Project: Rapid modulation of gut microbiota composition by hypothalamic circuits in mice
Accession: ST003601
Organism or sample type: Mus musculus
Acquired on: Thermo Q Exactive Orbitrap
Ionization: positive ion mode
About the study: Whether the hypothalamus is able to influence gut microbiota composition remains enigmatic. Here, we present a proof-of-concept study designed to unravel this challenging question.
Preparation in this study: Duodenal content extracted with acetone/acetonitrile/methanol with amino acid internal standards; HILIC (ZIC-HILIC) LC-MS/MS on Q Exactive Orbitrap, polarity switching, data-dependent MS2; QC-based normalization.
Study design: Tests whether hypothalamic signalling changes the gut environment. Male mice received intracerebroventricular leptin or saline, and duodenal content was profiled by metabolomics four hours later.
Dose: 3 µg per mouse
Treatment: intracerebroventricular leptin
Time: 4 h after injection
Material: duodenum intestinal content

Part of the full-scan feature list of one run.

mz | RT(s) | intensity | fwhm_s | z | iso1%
167.0563 | 1751 | 5.3e4 | 45 | - | -
337.2732 | 1751 | 4.3e4 | 45 | - | -
782.5670 | 1751 | 3.6e4 | 116 | - | -
156.0654 | 1751 | 3.2e4 | 215 | - | -
83.0803 | 1758 | 3.3e5 | 26 | - | -
60.0810 | 1761 | 3.7e5 | 19 | - | -
83.0675 | 1761 | 1.2e5 | 42 | - | -
256.2632 | 1761 | 6.0e4 | 77 | - | -
116.0706 | 1764 | 1.8e6 | 22 | - | -
105.0423 | 1764 | 1.4e6 | 58 | - | -
84.0574 | 1764 | 1.0e6 | 131 | - | -
74.0965 | 1764 | 7.9e5 | 42 | - | -
62.0603 | 1764 | 4.3e5 | 19 | - | -
101.0710 | 1764 | 9.8e4 | 55 | - | -
113.0345 | 1764 | 7.0e4 | 77 | - | -
284.2944 | 1764 | 4.0e4 | 83 | - | -
283.1034 | 1764 | 3.7e4 | 234 | - | -
331.2834 | 1764 | 3.6e4 | 141 | - | -
150.1277 | 1764 | 3.6e4 | 198 | - | -
89.0426 | 1764 | 3.4e4 | 22 | - | -
83.0806 | 1767 | 2.3e5 | 42 | - | -
83.0747 | 1767 | 3.6e4 | 32 | - | -
83.0719 | 1774 | 5.8e4 | 23 | - | -
79.9898 | 1777 | 3.9e5 | 26 | - | -
60.0810 | 1777 | 3.3e5 | 19 | - | -
82.0482 | 1780 | 7.2e5 | 23 | - | -
114.0630 | 1780 | 8.1e4 | 65 | - | -
83.0413 | 1784 | 1.3e5 | 16 | - | -
83.0655 | 1784 | 1.0e5 | 23 | - | -
114.0993 | 1787 | 3.2e4 | 48 | - | -
76.0393 | 1790 | 4.4e5 | 23 | - | -
74.0965 | 1800 | 7.6e5 | 32 | - | -
130.1590 | 1800 | 6.5e5 | 32 | - | -
96.0637 | 1800 | 4.2e5 | 13 | - | -
60.0810 | 1800 | 3.1e5 | 19 | - | -
88.0393 | 1803 | 8.6e5 | 154 | - | -
88.0757 | 1803 | 5.1e5 | 45 | - | -
66.0340 | 1803 | 1.6e5 | 36 | - | -
83.0812 | 1803 | 1.3e5 | 16 | - | -
124.0757 | 1813 | 8.9e4 | 129 | - | -
96.0637 | 1816 | 4.0e5 | 19 | - | -
74.0965 | 1822 | 8.5e5 | 78 | - | -
60.0811 | 1825 | 3.7e5 | 71 | - | -
114.0702 | 1825 | 8.0e4 | 65 | - | -
90.0942 | 1825 | 3.2e4 | 16 | - | -
105.0423 | 1832 | 1.1e6 | 101 | - | -
108.0682 | 1832 | 6.2e5 | 45 | - | -
84.0574 | 1832 | 4.9e5 | 49 | - | -
79.0293 | 1832 | 4.1e5 | 16 | - | -
79.9898 | 1832 | 4.0e5 | 55 | - | -
72.0808 | 1835 | 7.7e5 | 36 | - | -
130.1590 | 1835 | 7.6e5 | 36 | - | -
74.0600 | 1835 | 2.6e5 | 16 | - | -
137.0511 | 1835 | 3.5e4 | 55 | - | -
82.0526 | 1839 | 6.8e4 | 46 | - | -
130.1590 | 1848 | 8.0e5 | 13 | - | -
96.0637 | 1848 | 3.8e5 | 13 | - | -
81.0423 | 1848 | 9.5e4 | 45 | - | -
84.0807 | 1852 | 1.5e6 | 42 | - | -
108.0682 | 1852 | 5.9e5 | 16 | - | -
88.0757 | 1855 | 5.2e5 | 33 | - | -
114.0704 | 1855 | 8.1e4 | 42 | - | -
81.0251 | 1858 | 4.2e4 | 97 | - | -
83.0811 | 1861 | 1.3e5 | 20 | - | -
146.9803 | 1871 | 1.1e6 | 322 | - | -
72.0809 | 1871 | 7.5e5 | 55 | - | -
82.0481 | 1871 | 7.0e5 | 13 | - | -
88.0757 | 1871 | 4.9e5 | 23 | - | -
96.0637 | 1871 | 4.3e5 | 42 | - | -
94.0525 | 1871 | 4.3e5 | 32 | - | -
79.9898 | 1871 | 3.7e5 | 45 | - | -
74.0601 | 1871 | 2.4e5 | 19 | - | -
83.0803 | 1871 | 1.7e5 | 29 | - | -
96.0574 | 1874 | 5.7e4 | 103 | - | -
83.0397 | 1878 | 1.2e5 | 13 | - | -
94.0526 | 1887 | 4.3e5 | 29 | - | -
130.1590 | 1890 | 9.4e5 | 42 | - | -
108.0682 | 1890 | 6.1e5 | 65 | - | -
79.9898 | 1890 | 3.9e5 | 13 | - | -
60.0811 | 1890 | 3.5e5 | 23 | - | -
74.0601 | 1890 | 2.5e5 | 74 | - | -
105.0425 | 1894 | 1.0e6 | 29 | - | -
92.0024 | 1894 | 3.9e4 | 23 | - | -
61.0399 | 1903 | 2.9e5 | 29 | - | -
116.0706 | 1907 | 1.8e6 | 26 | - | -
146.9803 | 1907 | 1.3e6 | 39 | - | -
96.0637 | 1907 | 4.4e5 | 36 | - | -
82.0527 | 1913 | 7.7e4 | 52 | - | -
79.9898 | 1916 | 4.0e5 | 42 | - | -
115.0697 | 1916 | 3.9e5 | 23 | - | -
81.0425 | 1920 | 7.2e4 | 16 | - | -
108.0682 | 1929 | 5.7e5 | 16 | - | -
76.0394 | 1929 | 4.2e5 | 61 | - | -
83.0569 | 1929 | 1.4e5 | 35 | - | -
82.0526 | 1932 | 7.4e4 | 29 | - | -
83.0577 | 1936 | 3.3e5 | 32 | - | -
94.0526 | 1939 | 4.1e5 | 32 | - | -
108.0682 | 1945 | 5.8e5 | 19 | - | -
79.9898 | 1945 | 3.9e5 | 19 | - | -
105.0423 | 1949 | 1.0e6 | 19 | - | -
90.0941 | 1955 | 3.4e4 | 23 | - | -
74.0965 | 1958 | 8.8e5 | 77 | - | -
60.0811 | 1958 | 3.5e5 | 45 | - | -
88.0393 | 1961 | 1.0e6 | 159 | - | -
